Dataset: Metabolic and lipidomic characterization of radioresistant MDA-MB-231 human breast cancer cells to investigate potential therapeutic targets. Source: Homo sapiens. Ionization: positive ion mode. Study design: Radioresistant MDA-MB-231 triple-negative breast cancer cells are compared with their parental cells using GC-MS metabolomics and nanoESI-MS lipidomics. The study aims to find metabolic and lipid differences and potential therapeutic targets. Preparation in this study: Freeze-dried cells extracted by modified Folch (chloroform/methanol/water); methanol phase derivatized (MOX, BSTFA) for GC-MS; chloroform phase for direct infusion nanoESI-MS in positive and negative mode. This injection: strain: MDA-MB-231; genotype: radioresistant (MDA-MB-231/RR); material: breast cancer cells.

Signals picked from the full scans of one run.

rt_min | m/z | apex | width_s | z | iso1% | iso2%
0.37 | 791.4 | 2.1e4 | 4 | - | - | -
0.37 | 1014.3 | 3.4e4 | 5 | - | - | -
0.37 | 782.5 | 2.9e4 | 4 | - | - | -
0.37 | 1010.0 | 2.6e4 | 1 | - | - | -
0.37 | 835.2 | 2.5e4 | 4 | 1 | 73 | -
0.37 | 1041.8 | 2.2e4 | 4 | - | - | -
0.37 | 598.1 | 2.1e4 | 2 | - | - | -
0.37 | 598.6 | 2.1e4 | 3 | - | - | -
0.37 | 692.3 | 2.1e4 | 1 | - | - | -
0.37 | 811.2 | 1.9e4 | 4 | - | - | -
0.37 | 533.1 | 1.9e4 | 3 | - | - | -
0.37 | 821.8 | 1.9e4 | 3 | - | - | -
0.38 | 586.3 | 2.7e4 | 5 | - | - | -
0.38 | 611.9 | 2.6e4 | 9 | - | - | -
0.38 | 744.4 | 2.3e4 | 2 | - | - | -
0.38 | 748.4 | 2.2e4 | 3 | - | - | -
0.38 | 705.4 | 2.1e4 | 7 | - | - | -
0.38 | 579.2 | 4.0e4 | 3 | - | - | -
0.38 | 684.0 | 2.6e4 | 12 | - | - | -
0.38 | 657.5 | 2.2e4 | 1 | - | - | -
0.38 | 793.6 | 1.9e4 | 2 | - | - | -
0.38 | 818.0 | 3.6e4 | 6 | - | - | -
0.38 | 817.8 | 3.2e4 | 7 | - | - | -
0.38 | 806.2 | 3.0e4 | 6 | - | - | -
0.38 | 794.4 | 2.5e4 | 3 | - | - | -
0.38 | 607.7 | 2.5e4 | 5 | - | - | -
0.38 | 827.5 | 2.3e4 | 2 | 1 | 84 | -
0.38 | 591.2 | 2.1e4 | 3 | - | - | -
0.38 | 671.2 | 2.0e4 | 7 | 1 | 69 | -
0.38 | 1015.2 | 1.8e4 | 2 | - | - | -
0.38 | 800.0 | 3.8e4 | 2 | - | - | -
0.38 | 895.8 | 3.6e4 | 6 | - | - | -
0.38 | 985.5 | 2.9e4 | 12 | - | - | -
0.38 | 1046.1 | 1.9e4 | 1 | - | - | -
0.38 | 1015.1 | 1.8e4 | 2 | - | - | -
0.38 | 810.5 | 2.9e4 | 8 | - | - | -
0.38 | 1072.3 | 2.0e4 | 1 | - | - | -
0.38 | 840.5 | 2.0e4 | 2 | - | - | -
0.38 | 780.5 | 1.9e4 | 5 | - | - | -
0.38 | 773.7 | 1.9e4 | 2 | - | - | -
0.39 | 816.5 | 3.6e4 | 3 | - | - | -
0.39 | 733.6 | 3.3e4 | 6 | - | - | -
0.39 | 734.5 | 2.7e4 | 4 | - | - | -
0.39 | 795.8 | 2.6e4 | 14 | - | - | -
0.39 | 808.5 | 2.5e4 | 4 | - | - | -
0.39 | 624.6 | 2.1e4 | 5 | - | - | -
0.39 | 622.9 | 1.9e4 | 2 | - | - | -
0.39 | 1035.7 | 3.4e4 | 6 | - | - | -
0.39 | 799.4 | 2.6e4 | 8 | - | - | -
0.39 | 808.5 | 2.3e4 | 5 | - | - | -
0.39 | 523.0 | 2.2e4 | 9 | - | - | -
0.39 | 600.4 | 2.1e4 | 4 | - | - | -
0.39 | 1033.7 | 2.1e4 | 5 | - | - | -
0.39 | 813.0 | 2.1e4 | 3 | - | - | -
0.39 | 565.1 | 2.0e4 | 3 | - | - | -
0.39 | 583.5 | 2.0e4 | 3 | - | - | -
0.39 | 734.1 | 1.9e4 | 4 | - | - | -
0.39 | 578.6 | 3.7e4 | 11 | - | - | -
0.39 | 1008.9 | 3.2e4 | 2 | - | - | -
0.39 | 563.3 | 3.1e4 | 4 | - | - | -
0.39 | 625.2 | 2.6e4 | 3 | - | - | -
0.39 | 687.7 | 2.2e4 | 7 | - | - | -
0.39 | 582.6 | 2.0e4 | 3 | - | - | -
0.39 | 768.5 | 3.0e4 | 2 | - | - | -
0.39 | 813.4 | 2.3e4 | 16 | - | - | -
0.39 | 777.0 | 2.0e4 | 7 | - | - | -
0.39 | 608.5 | 3.9e4 | 9 | - | - | -
0.39 | 1034.9 | 2.8e4 | 3 | - | - | -
0.39 | 704.4 | 2.7e4 | 5 | - | - | -
0.39 | 590.6 | 2.6e4 | 5 | - | - | -
0.39 | 830.7 | 1.9e4 | 6 | - | - | -
0.39 | 811.8 | 1.9e4 | 9 | - | - | -
0.40 | 612.5 | 2.5e4 | 4 | - | - | -
0.40 | 1038.9 | 2.0e4 | 7 | - | - | -
0.40 | 828.8 | 1.9e4 | 2 | 1 | 72 | -
0.40 | 824.4 | 1.9e4 | 1 | - | - | -
0.40 | 607.3 | 2.6e4 | 12 | - | - | -
0.40 | 796.6 | 2.2e4 | 7 | - | - | -
0.40 | 641.0 | 2.2e4 | 5 | - | - | -
0.40 | 774.1 | 2.1e4 | 6 | - | - | -
0.40 | 986.7 | 2.0e4 | 4 | - | - | -
0.40 | 629.1 | 2.0e4 | 3 | - | - | -
0.40 | 762.5 | 3.0e4 | 7 | - | - | -
0.40 | 784.2 | 2.8e4 | 5 | - | - | -
0.40 | 704.5 | 2.6e4 | 4 | - | - | -
0.40 | 562.6 | 2.1e4 | 4 | - | - | -
0.40 | 826.4 | 1.9e4 | 2 | - | - | -
0.40 | 1007.8 | 1.9e4 | 1 | - | - | -
0.40 | 796.6 | 3.4e4 | 6 | - | - | -
0.40 | 1037.0 | 2.9e4 | 7 | - | - | -
0.40 | 508.6 | 2.8e4 | 9 | - | - | -
0.40 | 1034.9 | 2.6e4 | 3 | - | - | -
0.40 | 816.5 | 2.6e4 | 1 | - | - | -
0.40 | 780.3 | 2.2e4 | 3 | - | - | -
0.40 | 706.4 | 2.2e4 | 6 | 1 | 68 | -
0.40 | 606.5 | 2.1e4 | 5 | - | - | -
0.40 | 769.3 | 2.0e4 | 2 | - | - | -
0.40 | 746.5 | 3.1e4 | 9 | - | - | -
0.40 | 785.7 | 2.8e4 | 4 | - | - | -
0.40 | 615.4 | 2.2e4 | 5 | - | - | -
